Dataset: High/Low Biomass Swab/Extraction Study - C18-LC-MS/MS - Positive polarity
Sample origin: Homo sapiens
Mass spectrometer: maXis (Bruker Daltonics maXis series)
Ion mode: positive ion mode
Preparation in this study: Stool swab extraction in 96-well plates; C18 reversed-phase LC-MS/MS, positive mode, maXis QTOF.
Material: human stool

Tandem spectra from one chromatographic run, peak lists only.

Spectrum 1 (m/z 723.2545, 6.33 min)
• 164.0816;8
• 236.1732;8
• 275.1674;8
• 319.1006;8
• 345.0179;9
• 365.1367;29
• 381.1104;100
• 382.1133;20
• 487.0880;9
• 530.3104;9
• 549.2250;7
• 554.0861;7
• 585.2505;8
• 594.8902;7
• 653.3297;8
• 705.4267;9
• 720.4633;8
• 721.4669;19

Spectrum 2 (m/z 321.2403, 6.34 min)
• 108.0803;31
• 132.0515;25
• 205.1551;25
• 213.2643;37
• 245.2197;37
• 249.1300;27
• 263.2368;31
• 267.1238;39
• 274.0735;36
• 281.2459;27
• 282.1034;27
• 295.0961;37
• 299.9658;25
• 303.2010;29
• 307.0768;35
• 313.0915;36
• 319.2143;25
• 321.2418;100

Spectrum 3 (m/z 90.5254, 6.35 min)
• 79.0169;98
• 79.0693;8
• 80.0215;15
• 88.0236;100

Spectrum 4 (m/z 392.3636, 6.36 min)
• 105.0347;14
• 139.1164;15
• 162.1315;14
• 172.1211;13
• 183.0757;13
• 201.1144;14
• 204.0488;11
• 222.1376;13
• 237.2254;15
• 258.2050;15
• 264.9284;13
• 277.1001;16
• 279.1259;13
• 291.1374;12
• 322.1372;17
• 348.3570;15
• 381.1055;12
• 392.3639;100

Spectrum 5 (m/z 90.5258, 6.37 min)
• 79.0158;90
• 87.9713;33
• 88.0240;100
• 88.2363;26
• 88.3745;26

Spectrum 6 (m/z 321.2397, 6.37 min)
• 85.1028;21
• 105.0276;20
• 137.9604;20
• 160.9892;27
• 197.0160;22
• 221.0691;27
• 247.1537;31
• 263.1160;20
• 269.1161;27
• 279.1159;23
• 285.2040;28
• 295.1130;29
• 300.1585;22
• 303.2285;22
• 304.1901;31
• 308.0984;31
• 319.2191;23
• 321.2397;100

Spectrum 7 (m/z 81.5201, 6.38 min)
• 79.0172;100

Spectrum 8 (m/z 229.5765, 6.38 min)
• 133.1045;54
• 148.0903;57
• 152.1167;59
• 163.0492;58
• 168.1146;58
• 179.0055;48
• 181.0583;59
• 185.1069;58
• 190.9629;45
• 193.0788;58
• 193.1213;58
• 194.0469;56
• 197.0105;100
• 209.0663;49
• 209.1095;68
• 211.1037;91
• 220.9775;45
• 225.0808;50

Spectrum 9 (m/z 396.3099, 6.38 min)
• 100.1137;39
• 114.0875;20
• 126.1320;31
• 156.0232;21
• 157.1203;20
• 164.1554;23
• 177.1100;27
• 210.1486;25
• 224.2077;23
• 225.1823;19
• 276.1741;26
• 294.1984;21
• 317.1926;19
• 354.2371;19
• 380.3130;23
• 393.3664;21
• 394.2156;21
• 396.3106;100

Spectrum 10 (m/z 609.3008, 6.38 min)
• 169.1344;14
• 186.1390;12
• 241.2167;12
• 249.1481;13
• 257.1613;12
• 265.1419;33
• 267.1553;100
• 269.1193;13
• 347.2482;12
• 355.0645;12
• 365.1376;63
• 366.1394;21
• 368.3306;12
• 387.1607;14
• 425.3438;12
• 503.2353;12
• 606.8829;13
• 607.3719;15

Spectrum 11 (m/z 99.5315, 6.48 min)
• 79.0167;55
• 88.0254;100

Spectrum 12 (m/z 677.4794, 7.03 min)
• 118.0997;3
• 212.0957;3
• 261.1139;3
• 277.0702;3
• 292.1422;3
• 301.0893;2
• 303.1801;3
• 337.1065;15
• 365.1342;27
• 366.1466;5
• 392.1725;2
• 400.3212;2
• 447.2849;3
• 561.3541;3
• 619.4359;3
• 673.5359;3
• 675.4590;3
• 677.4796;100

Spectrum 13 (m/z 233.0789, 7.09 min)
• 87.0432;8
• 160.1099;7
• 172.0963;23
• 173.0507;3
• 173.0987;8
• 175.1021;7
• 177.1019;7
• 189.0799;8
• 197.0131;6
• 205.1606;7
• 210.9909;5
• 215.1001;7
• 217.1431;4
• 233.0766;100

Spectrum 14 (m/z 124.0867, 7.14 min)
• 83.0554;5
• 124.0871;100

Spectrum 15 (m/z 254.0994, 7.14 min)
• 81.0689;10
• 105.0305;14
• 135.1121;11
• 163.0741;22
• 171.9540;19
• 172.0934;100
• 173.1004;11
• 196.0042;13
• 202.1418;14
• 209.0662;17
• 213.0957;11
• 221.1133;11
• 237.1333;15
• 237.2251;13
• 239.1228;20
• 239.1552;11
• 252.1577;17
• 254.1007;70

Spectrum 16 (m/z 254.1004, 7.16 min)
• 87.0448;11
• 105.0367;10
• 111.0227;9
• 112.0705;10
• 124.0808;10
• 139.0484;10
• 163.0780;43
• 163.1457;10
• 172.0976;100
• 174.1064;15
• 186.1231;10
• 187.1331;15
• 195.0785;8
• 209.0836;9
• 239.1310;10
• 239.1553;18
• 240.0971;15
• 254.0994;73

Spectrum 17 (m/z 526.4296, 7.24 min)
• 133.0825;70
• 161.1154;43
• 212.0823;82
• 282.1468;42
• 321.1210;40
• 327.2020;100
• 337.1073;92
• 377.1980;42
• 482.8321;47
• 507.3291;44
• 509.4007;77
• 511.4214;55
• 515.3360;51
• 515.8500;85
• 516.3605;42
• 523.8423;55
• 524.8520;73
• 526.4343;83

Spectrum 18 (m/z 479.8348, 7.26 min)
• 97.0991;38
• 99.1156;40
• 133.0851;99
• 166.0910;36
• 167.0773;47
• 177.1115;56
• 186.1118;44
• 232.1255;38
• 233.0811;67
• 254.1439;36
• 283.1776;46
• 298.6895;37
• 309.2161;40
• 352.2080;37
• 365.1317;62
• 468.8414;59
• 471.3237;100
• 471.8310;61

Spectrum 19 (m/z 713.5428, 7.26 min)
• 84.0878;19
• 115.0792;26
• 115.1119;57
• 116.1151;21
• 117.0893;45
• 173.1520;100
• 173.1947;28
• 174.1510;24
• 175.1310;40
• 231.1970;42
• 249.1989;21
• 339.0098;21
• 369.1568;20
• 369.2752;21
• 405.1689;22
• 405.3090;20
• 475.3470;21
• 565.1052;22

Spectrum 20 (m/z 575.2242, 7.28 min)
• 178.1182;7
• 230.7869;5
• 233.0717;5
• 261.1105;57
• 262.1147;10
• 273.1789;5
• 278.1435;5
• 335.1848;5
• 337.1048;100
• 338.1106;14
• 339.1094;6
• 349.0771;6
• 365.1379;19
• 366.1409;7
• 446.2776;5
• 491.2697;5
• 506.2906;6
• 534.2642;6

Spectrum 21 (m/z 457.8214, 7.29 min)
• 85.1020;40
• 113.1318;42
• 133.0863;65
• 135.1284;63
• 144.0809;48
• 160.9918;52
• 163.1127;46
• 177.1100;65
• 185.1124;44
• 188.0999;59
• 232.1299;100
• 261.1112;43
• 333.1828;46
• 340.2160;44
• 351.6934;41
• 352.2156;46
• 365.7155;50
• 381.3266;40

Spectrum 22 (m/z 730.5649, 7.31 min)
• 97.1029;16
• 115.1078;20
• 117.0879;12
• 133.0834;12
• 173.1527;22
• 197.2280;13
• 231.1923;20
• 232.2083;13
• 233.1728;15
• 279.1355;14
• 317.1462;15
• 339.1156;14
• 384.8986;14
• 482.1938;15
• 546.3204;14
• 713.5427;14
• 727.1026;14
• 730.5603;100

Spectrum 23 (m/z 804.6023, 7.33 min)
• 87.0431;18
• 89.0617;28
• 117.0518;20
• 117.0905;18
• 133.0883;32
• 161.1126;21
• 177.1066;19
• 221.1398;19
• 233.1181;19
• 259.0167;19
• 381.2291;27
• 386.1868;19
• 471.2633;18
• 504.3637;18
• 527.1870;18
• 567.2807;20
• 802.4922;39
• 804.6073;100

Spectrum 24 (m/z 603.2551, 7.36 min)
• 226.9607;10
• 247.1441;10
• 247.9292;12
• 260.7764;8
• 261.1119;15
• 279.0824;10
• 320.1274;9
• 338.1023;10
• 365.1378;100
• 365.1877;10
• 366.1406;37
• 396.3092;8
• 476.1749;8
• 488.8001;8
• 499.1799;10
• 511.1151;8
• 567.2742;9
• 583.5482;10

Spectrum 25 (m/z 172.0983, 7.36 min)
• 101.0528;43
• 114.0932;73
• 118.9676;27
• 130.0847;39
• 137.0906;29
• 141.0387;36
• 155.1097;58
• 161.0496;33
• 172.0991;100

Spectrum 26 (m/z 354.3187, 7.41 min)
• 85.0624;22
• 103.0735;31
• 111.0707;22
• 113.0760;36
• 131.0936;23
• 147.0831;24
• 163.0694;21
• 201.1649;25
• 209.1899;32
• 237.1976;22
• 249.1172;27
• 251.0855;21
• 303.1938;29
• 313.2919;27
• 331.2991;100
• 332.3092;38
• 338.3392;35
• 354.3194;74

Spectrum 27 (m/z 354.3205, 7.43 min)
• 89.0412;25
• 95.0170;27
• 100.0620;29
• 113.0767;28
• 114.0789;25
• 136.0729;25
• 143.0910;24
• 147.0806;32
• 153.1606;22
• 175.1363;26
• 231.1494;24
• 235.2420;25
• 313.2896;53
• 331.0547;26
• 331.3013;58
• 332.3041;23
• 352.7007;23
• 354.3162;100

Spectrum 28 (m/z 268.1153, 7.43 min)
• 95.0838;33
• 98.0791;30
• 101.0589;64
• 101.0748;29
• 113.1381;39
• 130.1188;27
• 160.9892;27
• 171.9436;26
• 172.0962;42
• 186.1155;58
• 187.0922;24
• 207.0960;27
• 212.1622;26
• 229.2128;29
• 250.1476;28
• 256.1483;28
• 265.0609;27
• 268.1139;100

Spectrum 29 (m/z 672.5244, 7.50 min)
• 89.0641;53
• 134.0856;33
• 172.0921;35
• 226.9487;33
• 267.9396;39
• 337.1049;57
• 343.2102;34
• 351.1973;35
• 360.1397;35
• 365.1183;35
• 401.2282;33
• 429.3053;38
• 509.3636;42
• 519.2468;33
• 583.4089;35
• 609.3590;38
• 669.9482;48
• 672.5298;100

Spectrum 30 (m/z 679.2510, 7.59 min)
• 161.0926;8
• 211.0921;7
• 211.1499;8
• 215.1351;8
• 233.0886;9
• 295.1847;7
• 335.8907;9
• 337.1067;55
• 337.1917;9
• 338.1023;18
• 365.1352;100
• 366.1421;53
• 367.1399;23
• 524.1699;9
• 561.3823;7
• 575.2027;7
• 676.4338;8
• 677.4736;8

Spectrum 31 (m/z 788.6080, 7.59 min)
• 115.1098;54
• 164.9332;29
• 173.1517;74
• 177.1126;33
• 189.1511;26
• 214.9486;22
• 233.1700;27
• 239.0876;22
• 255.2264;22
• 325.1415;28
• 337.0578;24
• 337.0894;29
• 338.0989;23
• 529.3810;26
• 608.3098;28
• 723.1896;22
• 785.5839;29
• 788.6086;100

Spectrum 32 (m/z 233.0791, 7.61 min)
• 86.0592;6
• 105.0368;6
• 123.0443;5
• 134.0121;7
• 150.1053;6
• 161.1104;4
• 172.0988;11
• 173.1006;4
• 174.0724;6
• 174.7919;6
• 175.0443;5
• 175.1101;4
• 197.1082;4
• 209.0693;7
• 212.8028;3
• 215.1702;5
• 217.1404;4
• 233.0800;100

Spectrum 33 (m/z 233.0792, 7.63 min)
• 78.9031;8
• 87.0395;8
• 113.0006;8
• 119.0891;8
• 130.0847;17
• 151.1593;11
• 162.9729;11
• 164.1191;7
• 172.0992;11
• 176.0689;7
• 179.0041;7
• 189.1073;8
• 190.1394;6
• 192.1129;7
• 192.9157;13
• 201.0550;7
• 218.1051;11
• 233.0813;100

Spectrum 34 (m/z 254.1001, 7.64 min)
• 80.9472;22
• 87.0434;19
• 101.0588;18
• 102.9504;23
• 105.0380;27
• 163.0751;30
• 169.0800;17
• 172.0972;87
• 172.1258;25
• 173.1009;29
• 178.1008;17
• 181.0823;16
• 186.1120;18
• 194.0830;19
• 196.1546;16
• 219.0869;16
• 239.1325;24
• 254.1029;100

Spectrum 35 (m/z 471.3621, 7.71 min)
• 107.0122;11
• 125.1372;12
• 175.0311;12
• 210.1284;12
• 214.1652;13
• 233.0768;16
• 243.2062;11
• 261.1068;36
• 262.1126;15
• 273.1065;12
• 283.2699;12
• 337.1133;12
• 341.1106;14
• 405.3210;11
• 430.2578;14
• 453.2599;14
• 469.3466;11
• 471.3626;100

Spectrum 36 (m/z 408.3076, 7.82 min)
• 81.0176;37
• 108.0409;37
• 141.0529;42
• 192.1376;39
• 197.1331;38
• 221.1781;100
• 250.1781;91
• 266.1721;87
• 267.1754;36
• 289.9813;35
• 319.1143;39
• 325.2416;37
• 360.3225;55
• 362.3145;41
• 372.3376;37
• 376.3217;65
• 378.2923;37
• 406.3326;49

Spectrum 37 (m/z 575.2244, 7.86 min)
• 87.0544;9
• 101.0585;9
• 170.1444;9
• 186.1228;9
• 206.2529;9
• 207.1419;8
• 231.9089;9
• 239.1185;9
• 261.1095;72
• 288.2373;8
• 335.1771;12
• 337.1060;100
• 338.1089;33
• 360.3214;8
• 365.1362;44
• 365.1873;8
• 366.1390;15
• 573.4233;20

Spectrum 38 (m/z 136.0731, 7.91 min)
• 94.0629;72
• 107.0594;36
• 108.0553;68
• 117.9656;100
• 118.9567;86
• 126.9630;58

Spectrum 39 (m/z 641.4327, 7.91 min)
• 117.0917;30
• 215.1442;12
• 233.0805;11
• 244.1698;12
• 254.9499;16
• 256.1576;11
• 291.2144;13
• 313.1997;16
• 314.2072;11
• 325.2523;12
• 337.1161;17
• 406.3244;13
• 408.3522;11
• 485.8900;11
• 639.4218;44
• 639.4828;23
• 639.9138;38
• 641.4313;100

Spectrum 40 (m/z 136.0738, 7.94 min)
• 135.0590;14
• 135.0916;38
• 136.0466;20
• 136.0703;100

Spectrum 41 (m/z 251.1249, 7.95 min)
• 133.1044;20
• 157.1028;16
• 164.9230;17
• 190.0024;26
• 191.1194;29
• 195.1701;14
• 209.2100;6
• 251.1251;100

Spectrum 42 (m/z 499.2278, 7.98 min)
• 101.0729;9
• 106.0252;11
• 124.1184;10
• 146.1178;9
• 169.1938;11
• 172.0949;9
• 186.1281;13
• 261.1107;100
• 262.1096;19
• 262.1541;14
• 267.1586;21
• 268.1137;9
• 310.1607;8
• 313.2762;10
• 337.0943;8
• 466.3220;9
• 496.4042;9
• 496.8332;9

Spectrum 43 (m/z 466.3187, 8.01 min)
• 81.0277;20
• 101.0928;13
• 158.9949;14
• 189.0280;17
• 192.1350;12
• 226.1977;15
• 232.2055;13
• 234.0816;21
• 249.1549;13
• 256.1133;12
• 267.1528;20
• 268.1221;12
• 337.1094;12
• 369.2865;16
• 387.1918;13
• 444.2510;12
• 446.3782;14
• 466.3172;100

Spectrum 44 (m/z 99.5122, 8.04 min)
• 98.0042;46
• 99.5125;100

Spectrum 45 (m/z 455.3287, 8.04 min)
• 81.0277;68
• 151.1495;70
• 173.1583;100
• 175.1415;70
• 185.1311;84
• 187.0051;61
• 209.0777;66
• 209.1579;63
• 229.0984;76
• 231.2097;67
• 232.1993;77
• 233.1759;67
• 243.1720;62
• 251.1201;72
• 254.0986;60
• 355.2978;81
• 358.2031;61
• 415.3609;63

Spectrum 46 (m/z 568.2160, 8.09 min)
• 172.0950;34
• 173.1057;20
• 211.0921;18
• 216.0634;19
• 248.1642;15
• 251.1202;25
• 252.1290;31
• 254.1064;28
• 255.1025;17
• 283.2564;22
• 302.2252;16
• 321.8658;16
• 325.2203;21
• 337.1051;100
• 337.1818;26
• 338.1062;43
• 349.2070;21
• 552.5329;15

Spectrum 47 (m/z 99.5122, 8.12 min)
• 90.5030;79
• 99.5133;100

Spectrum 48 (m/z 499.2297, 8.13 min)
• 172.0898;11
• 179.0016;11
• 197.1584;12
• 254.1002;14
• 261.1083;100
• 262.1159;18
• 267.1544;18
• 268.1125;13
• 273.0607;12
• 311.1350;11
• 323.2336;13
• 337.1015;11
• 371.1230;12
• 452.0800;13
• 485.3430;14
• 489.8518;14
• 496.3455;33
• 496.8556;20

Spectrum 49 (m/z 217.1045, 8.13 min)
• 80.9491;21
• 97.0638;19
• 123.0796;19
• 158.0772;12
• 163.1000;14
• 165.0942;22
• 171.0975;19
• 172.0924;14
• 175.0838;16
• 176.1007;22
• 183.0972;17
• 187.1032;20
• 193.1341;33
• 217.1044;100

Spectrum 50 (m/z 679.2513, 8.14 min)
• 117.0885;4
• 240.0879;4
• 254.1065;5
• 273.2085;4
• 337.1068;45
• 338.1074;12
• 339.1050;4
• 365.1370;100
• 365.1845;8
• 366.1400;27
• 366.2669;4
• 367.1457;8
• 367.2112;4
• 373.0327;4
• 440.0998;4
• 468.1056;4
• 675.5082;5
• 677.4383;8

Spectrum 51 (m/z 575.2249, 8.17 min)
• 139.0742;7
• 252.1264;8
• 261.1093;56
• 261.1402;8
• 261.7311;8
• 262.1131;20
• 267.1205;8
• 281.0158;7
• 336.1970;7
• 337.1048;100
• 337.2437;7
• 338.1101;17
• 339.1142;7
• 340.1456;7
• 365.1339;26
• 366.1456;13
• 366.2099;7
• 573.4033;12

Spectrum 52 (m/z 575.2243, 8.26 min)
• 179.0522;7
• 182.9009;10
• 186.1065;7
• 213.1946;7
• 249.1896;7
• 260.1703;7
• 261.1115;74
• 262.1144;13
• 335.1784;9
• 337.1030;100
• 337.1545;21
• 338.1059;24
• 338.6842;7
• 365.1302;33
• 366.1288;14
• 389.2919;7
• 572.8594;10
• 573.3760;9

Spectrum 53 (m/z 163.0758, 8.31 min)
• 77.0335;25
• 95.9155;14
• 105.0339;100
• 127.9485;19
• 133.0632;22
• 144.0678;37
• 157.8639;14

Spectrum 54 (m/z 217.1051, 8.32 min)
• 110.0675;8
• 110.1509;4
• 135.1053;29
• 135.9269;26
• 145.0743;26
• 148.0879;51
• 153.0770;23
• 155.0141;32
• 155.1107;23
• 158.0688;29
• 158.1538;35
• 172.0950;47
• 176.0902;28
• 199.7885;8
• 201.1087;34
• 217.1045;100

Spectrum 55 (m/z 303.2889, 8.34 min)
• 105.8697;36
• 111.0604;39
• 136.0938;47
• 145.0838;33
• 183.0622;41
• 194.0967;51
• 201.1465;34
• 207.1389;37
• 239.1061;40
• 257.1198;34
• 257.1453;39
• 259.1737;34
• 261.1074;35
• 267.1626;35
• 270.0365;39
• 285.2752;100
• 286.2783;37
• 303.2908;34

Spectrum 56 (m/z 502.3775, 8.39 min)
• 115.1137;24
• 117.0898;42
• 145.1222;27
• 172.0974;25
• 173.1530;29
• 175.1351;43
• 181.0932;20
• 186.1174;35
• 210.0847;20
• 233.1777;20
• 261.1111;100
• 262.1090;38
• 305.2066;23
• 337.1097;21
• 365.1418;22
• 499.3140;23
• 499.4009;30
• 500.3927;35

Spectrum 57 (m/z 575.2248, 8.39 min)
• 116.0818;12
• 189.0884;13
• 192.1159;10
• 204.1142;12
• 211.1067;12
• 233.0791;14
• 261.1100;73
• 262.1121;28
• 319.2036;10
• 326.3510;10
• 337.0544;12
• 337.1049;100
• 337.6679;13
• 365.1353;39
• 366.1280;16
• 537.3167;36
• 538.3065;13
• 573.1165;10

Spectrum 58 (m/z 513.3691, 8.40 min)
• 81.0304;46
• 115.1121;87
• 117.0912;41
• 173.1522;100
• 175.1275;32
• 185.1349;51
• 214.1594;81
• 231.1949;53
• 233.0789;30
• 233.1739;35
• 243.1777;32
• 244.1777;27
• 255.1586;29
• 261.1364;25
• 267.1576;24
• 387.2755;31
• 403.1963;40
• 417.8000;26

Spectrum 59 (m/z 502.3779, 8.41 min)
• 115.1171;46
• 117.0899;100
• 118.0927;35
• 172.0949;35
• 173.1554;53
• 175.1342;82
• 176.1350;39
• 184.8918;30
• 233.1726;43
• 243.1288;35
• 261.1108;89
• 262.1125;51
• 267.1591;39
• 268.1161;29
• 295.1608;36
• 349.2612;33
• 461.3464;69
• 500.3863;54

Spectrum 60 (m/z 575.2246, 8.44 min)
• 76.0438;10
• 162.9150;9
• 199.1736;8
• 261.1087;69
• 262.1156;18
• 265.1032;10
• 327.8252;9
• 336.9156;9
• 337.1066;100
• 338.1100;30
• 365.1336;31
• 366.1400;14
• 366.1682;8
• 367.1319;8
• 537.3190;22
• 565.4033;9
• 572.4454;9
• 573.3995;13

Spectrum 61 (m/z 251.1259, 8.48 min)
• 90.9746;20
• 105.0877;19
• 133.0977;20
• 148.1170;12
• 171.1235;19
• 175.1154;13
• 233.1519;22
• 249.1175;17
• 251.1231;100

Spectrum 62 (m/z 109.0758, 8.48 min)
• 103.0070;13
• 109.0753;100

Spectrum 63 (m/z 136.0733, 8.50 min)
• 117.9551;22
• 136.0743;100

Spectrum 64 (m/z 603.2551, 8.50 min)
• 117.0948;14
• 133.0885;9
• 157.0880;14
• 206.1359;10
• 223.0632;11
• 237.1336;10
• 262.1142;19
• 289.1495;11
• 337.0982;17
• 365.1368;100
• 366.1355;21
• 367.1431;10
• 367.2990;10
• 369.7876;11
• 385.1645;12
• 398.2357;12
• 601.3231;10
• 601.4534;10

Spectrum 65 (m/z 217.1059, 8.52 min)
• 111.0982;28
• 128.9851;28
• 145.0766;44
• 148.9845;29
• 158.0866;38
• 160.0849;37
• 162.1188;26
• 177.0624;22
• 184.1452;27
• 201.1228;19
• 217.1066;100

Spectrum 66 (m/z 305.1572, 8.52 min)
• 162.0935;26
• 184.8933;27
• 207.1269;37
• 211.1124;31
• 219.1124;39
• 221.9124;3
• 224.1304;31
• 233.9692;20
• 247.1568;34
• 261.9789;14
• 263.1322;35
• 263.8357;24
• 286.8146;26
• 303.1424;27
• 303.2632;7
• 303.2978;46
• 305.1583;100

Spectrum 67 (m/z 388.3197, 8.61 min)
• 80.9527;26
• 134.0330;29
• 144.0036;29
• 149.0237;62
• 167.0391;22
• 172.0874;20
• 184.8828;19
• 214.1568;24
• 217.0791;24
• 239.1465;24
• 275.1215;21
• 293.2652;24
• 340.3441;21
• 345.1840;25
• 359.2696;23
• 386.2920;32
• 386.3950;24
• 388.3169;100

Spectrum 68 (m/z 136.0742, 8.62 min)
• 109.0770;28
• 116.0648;3
• 118.0610;24
• 129.9989;20
• 136.0759;100

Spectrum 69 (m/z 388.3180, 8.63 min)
• 89.0638;23
• 101.0570;16
• 147.0833;15
• 149.0299;27
• 149.0525;17
• 173.1530;15
• 200.1064;24
• 203.1837;15
• 252.8753;14
• 265.1908;14
• 267.1370;14
• 292.0304;18
• 325.0881;16
• 365.3395;18
• 372.2463;20
• 386.2983;28
• 386.3400;15
• 388.3190;100

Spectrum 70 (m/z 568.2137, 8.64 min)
• 87.0415;13
• 115.1092;14
• 203.1622;12
• 208.1448;12
• 221.1728;12
• 252.1304;17
• 254.1020;38
• 261.1082;12
• 263.1227;15
• 267.2669;13
• 301.2242;11
• 329.0505;12
• 337.1060;100
• 338.1112;13
• 393.2603;14
• 436.7740;11
• 558.3909;15
• 565.3301;15

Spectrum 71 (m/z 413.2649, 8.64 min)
• 96.0850;36
• 99.0069;35
• 137.1281;39
• 145.0863;36
• 159.1180;40
• 195.1787;36
• 196.0992;38
• 205.0470;44
• 261.0981;36
• 261.1206;36
• 267.0135;40
• 345.1695;32
• 368.7982;33
• 376.3158;32
• 393.3549;32
• 395.3883;34
• 411.3732;51
• 413.2687;100

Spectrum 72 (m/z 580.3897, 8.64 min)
• 115.1156;30
• 129.0914;37
• 195.0732;31
• 199.0531;31
• 214.1515;36
• 243.1786;50
• 261.1109;55
• 265.1411;83
• 267.1535;71
• 300.1967;26
• 337.1083;100
• 365.1320;33
• 366.1390;27
• 382.6559;38
• 445.2748;30
• 577.9304;27
• 578.3779;27
• 580.3865;100

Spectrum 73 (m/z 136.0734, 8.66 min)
• 135.0638;16
• 135.0869;21
• 136.0244;18
• 136.0742;100
• 136.0963;27
• 136.1139;37

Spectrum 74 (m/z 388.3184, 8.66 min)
• 113.1297;15
• 133.0885;27
• 149.0234;18
• 171.0612;18
• 175.1497;16
• 180.1126;15
• 190.1068;18
• 200.1457;18
• 223.0959;24
• 235.1325;20
• 261.1141;19
• 267.1694;18
• 327.2568;20
• 332.1195;19
• 340.7328;18
• 342.3133;19
• 361.2052;21
• 388.3172;100
